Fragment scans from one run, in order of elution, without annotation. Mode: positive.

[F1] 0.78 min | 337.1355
119.0703/52
120.0812/62
164.0869/48
188.0765/100
189.0173/45
239.1093/88
249.1613/50
250.9943/45
258.1027/50
286.8482/48
327.1666/45
335.1772/43
335.2189/71

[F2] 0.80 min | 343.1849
105.0342/33
106.0406/3
116.0694/4
123.9816/4
136.0733/5
163.0753/100
164.0787/6
165.0764/4
183.0569/4
183.0994/16
192.0166/4
208.0040/4
214.9806/4
230.0685/4
230.1409/4
233.1062/5
234.0025/4
297.1176/4
304.0390/4
323.2547/4

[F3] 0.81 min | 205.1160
91.0541/3
115.0534/7
117.0582/6
118.0645/9
130.0657/3
131.0692/1
132.0818/4
141.0566/1
142.0647/3
143.0730/5
144.0802/4
145.0826/1
145.9313/1
146.0593/29
147.0659/2
159.0904/5
160.0915/1
163.9384/1
170.0577/3
188.0709/100
189.0736/13
190.0739/1

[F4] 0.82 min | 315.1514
101.0875/4
105.0341/27
111.0966/4
115.1310/4
136.0733/5
149.0591/100
150.0624/19
157.0820/3
159.0730/4
169.1915/4
183.1026/4
201.1172/4
207.0618/5
210.9738/4
285.0360/4
295.1198/5
297.1075/4
297.1472/3
299.2498/4
313.2038/4
313.2693/5

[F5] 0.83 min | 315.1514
105.0337/34
106.0341/10
109.1086/5
149.0602/100
150.0630/19
151.0645/11
155.0664/5
157.0826/5
175.1497/5
178.0959/6
183.0947/5
185.1612/7
198.1144/6
205.0754/5
206.1930/6
213.1627/6
261.1878/5
285.1805/7
313.1056/4

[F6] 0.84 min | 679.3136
163.0704/7
189.0009/3
283.8156/3
299.0504/3
337.1041/41
338.1130/6
339.1179/5
343.2068/3
365.1375/100
366.1410/30
367.1548/2
397.1174/4
447.0675/4
466.1160/3
488.0227/3
525.6184/4
537.3429/3
596.1173/3

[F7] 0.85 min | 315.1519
105.0340/24
106.0361/6
122.0565/3
136.0803/3
149.0592/100
150.0628/23
157.0845/3
166.9747/3
181.0557/3
184.0940/4
184.9907/4
186.0902/3
188.0699/3
197.0747/3
209.0728/4
213.1248/3
214.9981/3
223.0986/3
247.1223/3
249.0796/3
250.0784/3
252.0157/3
268.2002/3
277.2190/3
281.1715/3
291.1642/3
298.1776/3
299.1501/2

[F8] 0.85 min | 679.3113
105.0353/3
141.9686/3
205.0924/3
243.1008/3
248.9635/3
267.0715/3
280.1663/3
337.1054/52
337.1525/5
338.1081/13
339.1111/4
347.0182/5
364.8222/3
365.1369/100
366.1421/8
367.1449/5
429.7463/3
521.0789/3
530.0259/3
644.9403/3

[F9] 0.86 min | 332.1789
89.8750/3
105.0088/3
105.0342/28
106.0343/3
121.0219/3
143.1056/4
149.0597/100
150.0615/18
169.0479/3
186.1187/2
188.0754/3
203.0701/3
215.0535/3
218.1111/3
225.1185/4
261.0206/3
267.1026/3
270.1083/3
307.8992/3
316.1380/3
317.1180/3
325.1198/3
332.1796/3

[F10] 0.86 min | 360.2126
105.0337/34
106.0392/8
122.0543/3
140.0328/3
155.0697/2
163.0138/2
163.0750/100
164.0787/25
165.0833/2
168.0813/3
188.0645/3
202.1193/2
222.1019/2
223.0838/3
227.1736/2
243.1318/3
258.1025/3
267.1593/3
281.0189/3
305.8513/3
331.2173/2

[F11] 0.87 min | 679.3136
105.0291/3
120.0789/2
179.0016/2
242.0974/2
295.8133/3
337.1066/41
338.1065/9
339.1094/4
339.1449/3
342.2974/3
356.1102/3
363.9378/3
365.0622/3
365.1356/100
365.1924/3
366.1371/18
366.2077/2
367.1444/4
368.1431/3
378.9422/2
387.0586/3
389.4797/2
447.0881/2
466.9401/2
471.0908/3
488.1628/2
515.0782/3
544.1849/3
551.1595/2
658.1091/2

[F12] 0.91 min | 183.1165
95.0865/51
97.9705/87
107.0457/44
110.0137/58
112.9676/38
113.9641/87
119.0506/53
121.1072/44
123.0431/73
123.0778/51
124.0457/47
125.0597/44
125.9864/42
137.0305/49
137.0584/44
137.0962/36
138.0655/49
139.0735/71
139.9669/51
141.9597/98
143.1163/51
144.0013/47
152.9567/42
155.0701/49
159.0729/42
159.9693/71
163.0768/44
165.0906/51
167.0646/53
167.1065/93
176.9831/67
181.0450/49
181.0720/100

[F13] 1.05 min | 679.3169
134.8700/3
163.0734/3
164.0818/3
317.0013/2
319.1891/2
325.3925/2
334.2784/2
337.1059/60
337.1891/2
338.1064/12
339.1073/4
342.1063/2
344.1503/2
364.2226/3
364.4427/2
365.0312/3
365.1366/100
366.1394/35
367.1403/2
369.1190/2
371.0998/2
374.0124/2
422.8992/2
432.5248/2
460.9109/2
473.8656/3
501.1277/3
506.0891/2
506.2725/2
537.5179/3
554.0622/2
555.0454/2
589.5240/2
660.0543/3

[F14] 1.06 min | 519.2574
118.0657/9
132.0884/7
144.0811/5
146.0591/12
147.0601/7
159.0905/12
170.0641/6
188.0715/49
189.0738/9
190.0739/5
205.0965/100
206.1015/17
209.0319/6
217.0525/6
320.2058/7
337.1022/11
357.1617/5
365.1390/8
374.0700/7
377.1526/5
400.0346/5
402.9787/5
429.1737/5
445.5258/5
452.4813/7
461.2780/5
462.0598/5
502.1028/6

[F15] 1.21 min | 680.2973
90.1202/3
188.0699/4
319.0149/3
335.2130/3
336.0909/3
337.1043/48
338.1111/22
351.8459/3
358.0788/3
365.1364/100
366.1390/29
367.1399/14
368.2058/3
429.0211/3
457.1068/3
480.2487/3
491.1897/3
579.5782/3

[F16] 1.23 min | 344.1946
105.0341/42
106.0359/6
129.0216/3
163.0754/100
164.0774/16
181.0504/3
183.0981/10
184.1075/3
218.9340/3
229.1015/3
255.0802/4
256.0814/3
257.0782/4
270.9880/4
309.2159/3

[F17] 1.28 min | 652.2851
206.1043/5
210.9851/4
269.0668/5
277.1129/5
279.1155/5
335.1656/5
337.1038/100
337.2179/4
338.1102/26
338.1598/5
339.1133/14
342.0214/4
342.1832/4
365.1410/4
367.0925/5
469.1895/5
506.5717/4
603.2491/5
631.0447/4
649.3198/4
650.3268/5

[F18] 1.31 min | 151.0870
93.0367/6
105.0327/13
106.0379/12
107.0506/7
110.0116/7
111.0797/6
113.9648/7
122.0124/7
131.9832/6
132.0012/5
135.1033/5
149.0240/7
149.0584/100

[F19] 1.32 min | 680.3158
319.0786/3
332.9742/3
337.1035/37
338.1074/13
339.1026/4
357.0409/4
365.1353/100
366.1407/21
367.1407/7
371.0839/3
418.0472/3
428.9672/3
435.1330/3
445.1183/3
523.3455/3
539.1177/3
554.7027/3
591.1317/3

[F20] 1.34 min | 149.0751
91.0284/32
105.0339/100
106.0360/63
111.9679/28
113.9630/35
121.0306/27
126.0466/31
132.0015/28
132.0426/25
138.0354/32

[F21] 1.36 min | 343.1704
105.0335/67
106.0360/7
106.0647/4
107.0355/4
163.0752/100
163.1027/4
164.0774/26
181.0798/4
183.1009/27
184.1065/5
197.0858/5
210.0852/3
228.0584/4
234.0999/6
261.0195/5
270.0430/4
279.1456/3
280.1630/4
307.1183/4
323.1154/4
328.8768/5
329.0968/4
341.2683/3

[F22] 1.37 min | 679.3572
165.0846/2
195.0675/2
219.0959/2
243.1058/2
244.0968/2
271.1157/2
293.8164/2
305.1216/2
318.0073/2
337.1048/35
337.1848/2
338.1078/15
339.1058/2
339.1495/2
339.2329/2
364.9133/2
365.1368/100
366.1387/23
367.1430/7
368.1495/4
368.6562/2
374.1622/2
376.1609/2
516.3109/2
516.9661/2
518.0200/2
546.1766/2
564.0277/2
580.6558/2
583.0441/2
585.0477/2
589.2390/2
676.6453/2
677.2144/2

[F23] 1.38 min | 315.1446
105.0341/36
115.0413/4
126.0400/5
148.8415/3
149.0596/100
150.0626/12
171.1001/5
183.0947/3
197.1137/4
219.1017/4
225.2358/4
233.0697/3
248.9007/4
254.1031/4
259.0488/3
279.2252/4
287.0635/4
291.0318/4

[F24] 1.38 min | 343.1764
105.0340/73
106.0345/7
130.0625/4
163.0758/100
164.0773/39
165.0892/4
181.0830/6
182.0850/3
183.0976/14
184.1051/3
209.1496/4
211.1643/4
221.0572/4
246.1481/4
250.1475/4
263.0868/4
283.0990/4
297.1073/4
299.9998/4
303.0759/4
309.1633/4
325.1053/4
341.2755/4
341.3269/4

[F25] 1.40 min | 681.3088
183.0973/5
222.1227/5
223.0957/4
243.0853/4
261.0045/5
317.0082/5
334.9984/4
335.0858/6
337.1069/46
338.1046/17
339.1055/7
354.3453/4
364.9171/5
365.1339/100
366.1386/41
367.1369/6
368.1793/5
369.1145/4
384.0995/5
389.0483/4
444.9510/4
452.1344/4
462.0981/6
471.0175/4
476.1099/5
492.9363/5
555.0078/5
612.5829/5
677.6335/5

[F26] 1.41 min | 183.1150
97.9691/100
108.9674/21
113.9617/42
119.9504/23
121.0988/27
123.0456/24
123.0782/23
125.0607/36
133.0316/26
137.0608/28
140.1058/27
141.0463/32
141.0865/24
141.9602/50
145.9307/21
151.0815/24
155.0713/21
157.9716/22
159.9704/64
165.0561/59
165.0936/39
166.0883/17
167.0287/22
181.0478/21
181.0812/38

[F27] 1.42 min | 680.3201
105.0334/4
189.8026/4
216.1045/4
233.0638/4
243.1040/4
244.1001/3
262.1172/3
268.0538/3
281.9730/4
304.2506/4
323.9273/5
337.1058/55
338.1079/19
338.1719/4
340.1931/3
364.0177/3
365.1358/100
366.1396/18
367.1393/7
367.1981/4
447.0127/3
489.4819/4
508.9467/3

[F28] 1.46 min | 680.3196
203.0842/3
225.0360/3
273.0275/3
337.1044/34
337.1576/2
338.1087/9
339.0277/3
339.1119/4
362.8879/3
363.1647/2
365.1362/100
365.1901/2
366.1392/14
367.1404/7
367.2832/3
368.1295/3
404.0407/3
407.1519/3
408.0591/3
422.0490/3
495.6015/3
496.0176/3
527.9680/2
552.5652/3
567.1861/3
631.2048/2

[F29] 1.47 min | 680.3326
212.8753/4
217.0758/4
232.8725/3
253.0299/4
324.9764/4
335.1330/3
336.1821/3
337.1058/62
337.1707/4
338.1094/21
339.1039/4
360.9288/5
365.1359/100
366.0193/4
366.1367/24
367.1467/7
440.0327/3
444.9887/3
462.0981/3
487.0566/4
512.0640/4
539.1183/3
561.8389/4

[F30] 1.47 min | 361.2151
105.0332/34
118.9357/6
138.0004/4
155.0709/3
163.0741/100
164.0782/21
165.0829/4
196.0795/5
199.0569/3
203.1041/4
225.1166/5
248.8819/4
258.1281/4
267.0683/4
293.1726/4
295.9536/4
301.1305/4
329.1508/5
343.1071/4
344.2165/5
359.2122/5

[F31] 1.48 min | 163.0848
105.0332/100
106.0379/7
110.9730/7
119.0506/9
120.0615/9
121.9665/8
123.0844/7
125.0976/10
127.0756/8
129.0917/7
133.0108/7
139.9827/13
140.0328/10
140.9849/7
141.9829/10
142.9677/10
143.0295/7
148.1113/15
151.0766/9
152.0508/8
161.0626/10

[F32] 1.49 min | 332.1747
105.0330/24
106.0381/6
121.0657/5
132.0998/5
146.1205/6
149.0592/100
150.0611/11
151.0644/7
153.0256/5
194.0941/6
199.0726/5
201.0833/5
214.1216/6
217.0847/6
218.1493/4
225.1196/4
227.1766/6
243.0140/5
243.1287/5
256.0847/6
257.0974/5
267.0099/5
274.0634/6
277.0966/4
290.1000/7
295.0548/5
310.7526/5
312.1070/4
330.1617/5

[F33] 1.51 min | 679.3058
139.0440/3
150.0592/3
246.0888/3
323.1760/3
337.1053/47
337.2437/4
338.1095/14
339.1060/2
340.1122/4
344.1169/3
365.1356/100
365.9698/3
366.1397/38
367.1407/8
397.9851/3
426.1146/3
500.0419/4
519.2604/3
591.1708/3
619.2488/3
637.3486/3

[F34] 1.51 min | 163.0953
105.0340/100
121.0941/18
122.0213/15
123.0822/15
139.0205/16
145.0146/17
145.0804/11
145.1200/15
153.1092/16
161.0650/19
161.0928/17

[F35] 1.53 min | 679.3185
150.9812/3
205.7848/3
206.0929/4
232.1085/3
306.8952/3
311.0469/4
336.0908/3
337.1055/37
338.1049/13
339.1086/3
364.9739/3
365.1349/100
365.4185/3
366.1393/31
367.1433/5
367.1879/4
399.9826/4
439.0488/3
463.2140/4
487.5787/4
531.1019/3
652.0941/3

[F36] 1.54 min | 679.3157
135.9944/2
165.0560/2
200.9805/2
204.0885/2
221.0453/2
239.0014/2
277.0435/2
295.0547/2
327.9039/2
337.1046/51
338.1077/16
339.1135/3
356.1889/2
365.0676/2
365.1342/100
366.1393/23
366.2018/2
367.1418/4
398.2350/2
423.7539/2
471.1814/2
508.9867/2
525.1667/2
543.5450/2
651.5460/3

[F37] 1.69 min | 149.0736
105.0343/100
106.0390/17
110.9877/16
114.0626/14
120.0833/14
125.0331/26
126.0461/31
130.0090/17
132.0039/16
132.9535/19
136.9537/19
139.0159/13
139.0534/16

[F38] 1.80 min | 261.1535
105.0311/35
114.0879/43
115.0498/43
120.0831/35
129.0463/43
131.0824/38
143.1078/32
159.0917/58
160.9539/35
162.0100/37
170.0613/32
184.1370/37
186.1253/33
188.0687/100
192.1322/42
194.1159/35
197.0409/32
205.1018/38
207.1301/32
209.1581/35
210.1138/32
212.9330/32
213.1042/33
214.0747/32
215.0912/32
215.1340/35
216.1081/58
223.0924/40
226.0958/35
237.0504/33
241.0125/45
241.0762/42
244.9640/33
254.9910/35
255.0831/32
256.1893/33

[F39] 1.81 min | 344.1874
105.0333/43
105.9316/4
106.0374/11
107.0518/4
123.0446/4
126.0555/4
130.0692/3
137.1374/5
139.0392/3
163.0753/100
164.0786/18
171.1130/4
175.0731/3
177.0173/3
181.0565/3
193.0482/3
193.1255/3
196.9935/3
205.0210/3
239.0873/4
246.1447/4
246.9470/4
261.0229/4
279.1619/3
281.0285/3
284.1334/4
297.0967/3
300.1786/5
317.1990/4
327.0869/4
327.2128/5
342.2234/3

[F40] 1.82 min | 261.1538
106.0503/33
109.0648/35
115.0903/39
116.0907/42
119.0657/46
120.0807/33
121.0656/51
140.9966/37
143.0719/35
143.1650/40
147.1122/42
155.0117/33
166.0766/53
169.9888/37
170.0562/33
177.0518/39
188.0734/100
189.1374/33
191.0727/33
200.0329/33
205.0211/33
205.0958/33
209.1150/33
219.0192/39
219.0457/37
233.0544/37
241.1176/35
243.1719/35
244.1091/35
254.1061/35
259.1153/28

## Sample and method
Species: Homo sapiens
Mass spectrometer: maXis
Run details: material: skin swab
Dataset: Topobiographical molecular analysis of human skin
